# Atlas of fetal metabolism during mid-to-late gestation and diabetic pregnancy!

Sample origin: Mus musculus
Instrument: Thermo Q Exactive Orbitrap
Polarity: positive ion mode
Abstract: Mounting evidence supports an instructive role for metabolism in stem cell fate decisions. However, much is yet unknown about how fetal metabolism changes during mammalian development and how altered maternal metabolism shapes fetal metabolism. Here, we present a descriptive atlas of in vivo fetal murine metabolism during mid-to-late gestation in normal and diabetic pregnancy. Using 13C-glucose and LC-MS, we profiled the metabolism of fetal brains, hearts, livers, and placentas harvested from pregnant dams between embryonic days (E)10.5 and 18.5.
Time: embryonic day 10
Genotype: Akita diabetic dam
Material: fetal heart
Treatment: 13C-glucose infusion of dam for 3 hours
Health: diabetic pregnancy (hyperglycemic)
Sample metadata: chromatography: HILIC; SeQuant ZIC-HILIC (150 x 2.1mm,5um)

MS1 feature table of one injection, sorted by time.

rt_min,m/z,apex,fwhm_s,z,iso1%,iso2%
4.72,204.0827,1.1e5,28,-,-,-
4.72,204.1365,1.1e5,35,-,-,-
4.72,204.1030,8.8e4,25,-,-,-
4.72,186.1608,7.6e4,19,-,-,-
4.72,259.1043,7.5e4,35,-,-,-
4.72,241.0801,7.1e4,35,-,-,-
4.72,350.1928,6.6e4,25,-,-,-
4.72,370.2012,5.4e4,22,-,-,-
4.72,277.1763,4.7e4,22,-,-,-
4.72,210.1243,4.5e4,29,-,-,-
4.72,618.3924,3.5e4,32,-,-,-
4.72,184.0611,3.2e4,60,-,-,-
4.72,106.0870,3.1e4,155,-,-,-
4.72,342.2032,2.8e4,155,-,-,-
4.72,171.0771,2.5e4,35,-,-,-
4.72,302.2080,2.2e4,32,-,-,-
4.72,177.0870,2.1e4,35,-,-,-
4.72,213.1604,2.0e4,158,-,-,-
4.72,252.1087,1.7e4,28,-,-,-
4.72,365.2078,1.6e4,19,-,-,-
4.72,313.1150,1.6e4,22,-,-,-
4.77,343.1905,3.2e5,47,1,16,-
4.77,204.1553,3.1e5,35,1,12,-
4.77,132.0622,3.0e5,19,-,-,-
4.77,118.0785,2.5e5,25,-,-,-
4.77,204.0471,2.2e5,38,-,-,-
4.77,190.0828,1.8e5,25,-,-,-
4.77,204.0944,1.8e5,13,-,-,-
4.77,118.0938,1.8e5,32,-,-,-
4.77,370.2345,1.7e5,38,1,17,-
4.77,174.0767,1.6e5,79,1,14,-
4.77,198.0879,8.9e4,35,-,-,-
4.77,252.1810,7.3e4,35,-,-,-
4.77,202.1193,5.2e4,38,-,-,-
4.77,145.0500,4.8e4,38,-,-,-
4.77,204.0994,4.7e4,32,-,-,-
4.77,290.2696,3.6e4,624,-,-,-
4.77,677.2127,3.5e4,35,-,-,-
4.77,321.2025,2.8e4,16,-,-,-
4.77,257.0539,2.6e4,19,-,-,-
4.77,263.1972,2.5e4,29,-,-,-
4.77,289.1189,2.4e4,25,-,-,-
4.77,748.2750,2.2e4,32,-,-,-
4.77,288.1238,2.0e4,41,-,-,-
4.77,88.0402,2.0e4,19,-,-,-
4.82,219.0981,3.2e5,32,1,14,5
4.82,170.1180,6.6e4,44,-,-,-
4.82,281.1347,6.2e4,60,-,-,-
4.82,204.1421,6.0e4,16,-,-,-
4.82,107.9675,3.6e4,29,-,-,-
4.82,263.1244,3.5e4,79,-,-,-
4.82,412.1936,2.8e4,35,-,-,-
4.82,513.1998,2.6e4,25,-,-,-
4.88,165.0875,1.5e5,32,-,-,-
4.88,132.1437,1.5e5,44,-,-,-
4.88,235.1657,8.7e4,29,-,-,-
4.88,150.0514,8.0e4,19,-,-,-
4.88,128.0713,7.9e4,35,-,-,-
4.88,312.1118,7.8e4,47,-,-,-
4.88,319.0552,4.4e4,29,-,-,-
4.88,248.1924,3.9e4,32,-,-,-
4.88,400.1835,3.7e4,22,-,-,-
4.88,176.1400,3.0e4,25,-,-,-
4.88,366.1879,2.7e4,29,-,-,-
4.88,262.1114,2.6e4,32,-,-,-
4.88,349.1616,2.6e4,70,-,-,-
4.88,434.3355,2.6e4,145,-,-,-
4.88,111.0447,2.5e4,35,-,-,-
4.88,248.1056,2.4e4,32,-,-,-
4.88,279.1019,2.1e4,29,-,-,-
4.93,118.0925,2.5e5,32,-,-,-
4.93,269.0886,2.3e5,35,1,16,-
4.93,535.2448,1.3e5,41,1,31,-
4.93,262.1292,1.3e5,32,1,16,-
4.93,150.0789,1.2e5,26,-,-,-
4.93,127.0734,1.0e5,29,-,-,-
4.93,150.0402,8.5e4,16,-,-,-
4.93,676.2105,6.2e4,38,-,-,-
4.93,174.1494,4.5e4,35,-,-,-
4.93,151.0560,4.4e4,32,-,-,-
4.93,267.1093,3.1e4,32,-,-,-
4.93,261.0953,2.8e4,41,-,-,-
4.93,557.2266,2.6e4,29,-,-,-
4.93,190.0909,2.5e4,29,-,-,-
4.93,320.2076,2.2e4,16,-,-,-
4.93,354.2857,2.2e4,25,-,-,-
4.93,215.1396,2.1e4,47,-,-,-
4.93,413.1420,2.1e4,25,-,-,-
4.93,124.0975,1.9e4,45,-,-,-
4.98,118.0693,3.2e5,22,-,-,-
4.98,104.0536,2.2e5,29,-,-,-
4.98,141.0662,1.6e5,32,-,-,-
4.98,150.0652,1.1e5,22,-,-,-
4.98,150.1087,1.1e5,26,-,-,-
4.98,154.0727,1.1e5,32,-,-,-
4.98,265.0859,9.4e4,38,-,-,-
4.98,291.0706,6.8e4,32,-,-,-
4.98,251.1971,5.5e4,19,-,-,-
4.98,150.0337,5.5e4,19,-,-,-
4.98,328.2059,4.7e4,26,-,-,-
